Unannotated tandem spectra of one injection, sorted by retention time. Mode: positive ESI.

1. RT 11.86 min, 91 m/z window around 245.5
137.9616 9
141.9550 10
149.0211 19
182.9574 30
190.9387 11
205.0835 15
207.0290 14
208.9413 12
214.9140 18
217.1024 16
223.0602 33
223.9852 24
230.8866 12
238.9128 13
239.0868 17
240.9097 10
267.0604 10
269.9556 100
271.9538 85
273.9507 21
279.1555 25
281.0487 17

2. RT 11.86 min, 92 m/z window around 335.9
214.9143 7
258.8579 9
272.8752 8
281.0479 100
282.0479 23
283.0452 16
297.0773 78
298.0802 20
299.0625 28
300.8710 8
301.1369 54
302.1395 11
308.0847 10
313.9030 18
333.2015 8
335.2156 9
351.2119 7
355.0670 12
358.8856 10
360.8837 17
371.0958 9
371.3109 10

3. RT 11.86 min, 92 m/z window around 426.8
129.0511 13
214.9159 12
354.7946 12
371.7928 29
372.7892 12
379.7861 13
392.8115 13
399.3438 17
404.7881 27
408.7874 18
413.7996 12
421.3171 15
430.8830 17
441.8020 39
442.7991 17
443.7973 15
445.7945 35
446.7982 16
447.7854 14
449.7848 100
450.7844 18
467.8017 21

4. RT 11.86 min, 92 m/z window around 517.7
359.7940 7
371.7903 24
372.7905 7
404.7859 18
439.8040 11
441.7964 87
442.7972 42
443.7982 31
444.7950 6
445.7920 100
446.7940 25
447.7926 24
449.7864 59
450.7840 14
451.7897 6
459.8117 17
460.8056 6
463.8033 14
467.7978 9
482.8219 14
483.8222 7
486.8168 16

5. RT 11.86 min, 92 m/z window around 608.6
288.9121 42
355.0675 100
404.7892 63
405.8219 37
468.7369 46
479.7206 49
484.7206 54
488.7184 45
491.6804 39
500.8466 36
506.7286 37
507.7072 52
523.7188 53
535.7410 38
546.6658 44
555.7277 37
558.7311 42
560.6406 40
569.4122 44
569.8038 42
595.2996 45
597.7037 43

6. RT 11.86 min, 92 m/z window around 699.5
532.7239 81
541.6735 77
548.7316 54
565.7014 57
567.6108 57
571.7366 68
573.6683 60
576.6245 100
578.7240 79
586.6820 56
588.6170 58
589.6377 56
598.6013 59
602.7563 54
608.6968 92
610.6909 57
612.5889 57
617.6666 54
638.6315 61
645.7155 56
649.8152 67
666.5373 68

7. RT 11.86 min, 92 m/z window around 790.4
540.7962 87
576.6886 69
585.6707 70
591.6841 77
604.5782 71
613.5828 100
618.5867 93
619.6389 93
623.6284 72
636.7531 76
647.6205 99
656.6832 89
658.6177 89
659.6109 74
665.6119 74
675.5839 67
676.7488 68
679.6930 68
681.5958 87
695.6243 84
701.5795 88
711.5585 69

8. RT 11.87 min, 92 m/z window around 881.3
633.6124 79
671.6600 100
679.7955 57
686.5275 63
705.6119 70
715.0598 65
719.6412 58
719.7260 52
743.5775 53
748.5738 82
754.5998 56
756.5565 60
765.5933 53
766.6682 80
774.6566 60
777.6231 54
783.5293 54
788.5140 54
791.5776 58
802.4306 61
803.7599 62
863.4322 53

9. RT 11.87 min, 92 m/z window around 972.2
226.9407 52
628.6677 46
660.6356 57
681.5139 58
700.6523 65
742.5668 53
755.4705 54
764.5892 47
768.6721 48
771.5717 68
774.6174 51
775.4737 61
789.0741 55
791.6937 96
817.4786 63
829.5488 63
843.4726 50
850.4551 79
851.3710 100
855.4183 57
867.5730 47
887.4532 51

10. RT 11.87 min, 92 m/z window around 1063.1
653.6640 58
720.5306 69
818.4362 49
825.5552 49
826.9722 65
831.5522 74
842.4893 74
850.6500 41
855.4840 66
859.4319 50
860.4603 100
864.5054 50
867.3384 42
887.3612 76
888.4974 42
919.5788 60
941.4632 52
964.3855 44
980.4445 44
987.6166 45
1028.3811 46
1094.8645 47

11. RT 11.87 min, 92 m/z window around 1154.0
845.5928 54
848.4580 63
872.4310 100
882.4358 64
890.4555 83
895.5149 55
903.5195 83
904.4696 83
912.5554 84
919.3382 65
921.3896 56
936.4047 75
941.4158 71
943.3666 76
957.9286 57
979.3906 67
1017.4029 79
1023.4915 59
1038.4261 69
1039.4197 89
1054.4036 60
1090.3756 51

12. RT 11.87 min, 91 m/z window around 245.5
149.0204 23
182.9576 36
190.9361 13
205.0837 18
207.0300 15
208.9401 11
214.9135 17
215.1220 12
216.2300 10
217.1036 23
219.8943 11
223.0604 39
223.9853 29
230.8850 14
238.9117 14
239.0853 18
240.9095 11
269.9552 99
271.9521 100
273.9484 19
279.1568 33
281.0474 22

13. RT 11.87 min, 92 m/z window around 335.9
258.8602 9
272.8745 7
281.0476 100
282.0469 26
283.0461 17
293.2068 6
297.0786 62
298.0796 18
299.0686 22
300.8716 9
301.1374 53
302.1433 10
308.0866 10
313.9008 17
333.2015 11
335.2139 11
351.2137 7
355.0673 13
358.8910 11
360.8857 15
362.8818 7
371.0973 10

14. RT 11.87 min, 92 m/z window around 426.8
214.9163 17
255.1947 17
371.7883 21
393.2998 20
399.3400 22
404.7885 36
413.8061 21
421.3198 20
425.2071 16
429.0862 18
430.8838 21
432.8859 18
439.8027 19
441.7952 57
442.7997 27
443.7993 18
445.7926 36
447.7913 25
449.7863 100
450.7878 35
453.7852 20
467.8011 24

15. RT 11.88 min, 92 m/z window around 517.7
359.7906 10
367.7983 6
371.7922 36
372.7926 12
404.7863 24
405.7867 7
417.7985 7
439.8032 15
441.7977 100
442.7980 39
443.7985 36
444.7967 6
445.7933 90
446.7922 29
447.7933 20
449.7866 55
450.7901 11
459.8065 16
460.8118 6
463.8022 14
482.8250 10
486.8137 10

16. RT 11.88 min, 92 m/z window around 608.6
355.0696 100
472.7240 58
474.7120 56
493.7579 59
496.7019 57
498.7349 59
512.6829 56
518.7400 61
520.6855 61
521.6724 59
529.7864 59
531.7216 74
544.7642 62
546.7592 60
551.7380 65
554.7178 60
556.7325 76
558.6174 65
569.4045 57
570.4276 59
575.8022 57
608.2607 57

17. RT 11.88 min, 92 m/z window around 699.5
515.6675 61
538.9543 62
557.6404 74
560.6766 69
565.7589 77
566.6035 72
573.6384 81
575.6218 70
576.9653 65
594.6511 74
598.6678 60
600.6826 80
614.6538 78
615.6301 78
631.6383 62
636.6121 96
639.6966 71
649.6154 100
649.6936 71
650.6552 74
651.6500 74
689.1464 68

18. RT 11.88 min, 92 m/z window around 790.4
569.6248 70
586.6898 64
590.1213 100
604.6603 65
614.5225 66
623.6072 73
627.5853 81
631.6514 67
632.6561 96
641.7192 82
648.6573 64
650.6461 67
654.5630 75
665.5468 76
676.7550 92
677.1007 69
692.5905 70
694.6950 70
695.5577 70
715.5020 71
724.6786 71
728.5884 63

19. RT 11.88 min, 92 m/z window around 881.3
650.5673 49
650.6014 71
665.5359 50
667.5555 56
675.0803 50
680.5483 45
682.7226 45
684.6541 45
685.5804 45
706.7622 51
707.5801 57
714.1646 46
728.6453 58
732.5693 47
739.5944 44
749.6022 100
751.6356 53
755.4831 53
758.6021 65
760.5251 47
770.3591 60
794.6049 45

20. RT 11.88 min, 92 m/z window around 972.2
288.9191 93
627.6981 68
679.6016 76
728.6228 68
732.5570 95
739.6174 74
781.5946 76
793.5700 88
795.7007 99
799.6246 82
810.4102 66
812.3819 100
813.5621 67
832.4578 67
837.5264 68
841.5776 79
858.4651 68
873.5100 80
905.4901 70
908.4761 70
982.4506 73
1033.4709 100

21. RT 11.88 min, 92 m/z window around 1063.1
682.6547 31
698.6669 35
713.5632 36
753.6411 37
780.5434 33
809.5065 43
817.5342 50
820.5684 29
825.4081 48
837.5812 29
842.4330 36
851.4614 34
854.4145 34
860.5028 54
867.4257 30
887.5538 45
891.5792 100
898.4422 40
900.5605 30
938.6624 41
939.3768 62
947.4539 57

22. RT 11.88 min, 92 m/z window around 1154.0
832.4962 55
854.4145 62
855.7594 50
885.3440 50
895.4518 38
899.4496 57
906.5151 57
914.4460 51
918.3464 90
932.4296 45
938.3526 45
940.4510 58
962.3849 52
966.4322 39
967.6965 59
969.5191 59
972.4205 46
981.4542 66
993.4113 100
996.4011 40
1007.6240 50
1015.2705 51

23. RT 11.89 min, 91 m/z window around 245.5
149.0196 22
182.9579 35
190.9348 13
205.0840 14
207.0294 13
208.9411 13
214.9141 18
216.2282 12
217.1037 19
223.0606 34
223.9858 29
230.8870 12
238.9123 12
239.0861 22
240.9095 11
267.0588 10
269.9548 100
271.1850 11
271.9524 88
273.9512 17
279.1566 25
281.0480 18

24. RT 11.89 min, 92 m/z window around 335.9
219.1716 7
258.8578 9
272.8745 10
281.0468 100
282.0488 34
283.0449 21
297.0778 72
298.0811 24
299.0661 23
300.8729 7
301.1365 56
302.1425 11
308.0844 8
313.8994 18
333.1991 9
335.2125 10
351.2085 8
355.0664 9
358.8857 12
360.8828 18
371.0981 10
371.3111 10

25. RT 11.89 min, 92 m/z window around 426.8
214.9109 15
341.0116 17
359.7902 18
371.7905 33
393.2901 24
398.2460 16
399.3476 25
401.8052 15
404.7883 44
413.8011 16
420.2318 15
421.3285 21
430.8857 21
431.8108 15
441.7978 46
442.7939 20
445.1141 19
445.7910 45
446.7891 17
447.7968 24
449.7845 100
467.7907 31

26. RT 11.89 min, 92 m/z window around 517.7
359.7896 8
371.7895 24
372.7920 6
404.7880 18
405.7944 7
439.8004 9
441.7966 90
442.7976 32
443.7958 30
444.7973 7
445.7918 100
446.7929 29
447.7916 22
449.7856 64
450.7869 15
459.8072 12
460.8111 6
461.8065 6
463.8026 14
467.7996 9
482.8253 15
486.8190 17

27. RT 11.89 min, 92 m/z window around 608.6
355.0626 100
356.0697 62
448.7181 70
469.7688 63
488.7243 71
497.7567 73
498.7483 60
505.7145 70
510.7294 70
510.7707 66
513.6714 61
521.6864 66
522.6852 88
546.7147 63
556.7196 87
560.6640 69
560.7215 69
573.7678 58
586.7233 61
588.7090 75
603.7190 59
609.2735 72

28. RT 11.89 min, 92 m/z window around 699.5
386.7137 57
461.8181 68
542.6907 56
554.7206 68
556.5980 68
558.7149 71
560.6117 69
565.7910 69
566.6658 72
587.6871 70
588.7747 59
589.7148 76
590.6543 85
591.8011 100
592.7564 65
597.6396 86
611.5618 60
612.6795 63
615.7330 87
616.7057 78
628.6176 73
689.1606 76

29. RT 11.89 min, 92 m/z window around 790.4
214.9167 50
603.7339 49
628.1892 50
628.6202 75
632.6932 69
634.6207 100
638.6611 70
641.6788 56
644.5755 67
647.6050 50
647.7040 65
652.5391 51
673.5958 63
673.6509 52
682.5375 52
687.6874 52
690.5742 58
705.6279 70
713.6301 53
718.5871 77
722.5492 59
821.4107 63

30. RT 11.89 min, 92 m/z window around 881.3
570.6511 55
580.6110 62
593.7552 50
607.6491 57
662.7167 59
668.8662 60
675.7047 67
688.6859 60
690.5225 54
692.6613 47
704.8316 54
713.7220 55
719.1068 48
754.4762 63
757.5591 56
772.6356 50
773.5941 50
779.6067 100
781.6301 54
787.4618 75
791.5397 58
801.5779 80

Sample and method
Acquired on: TripleTOF 6600
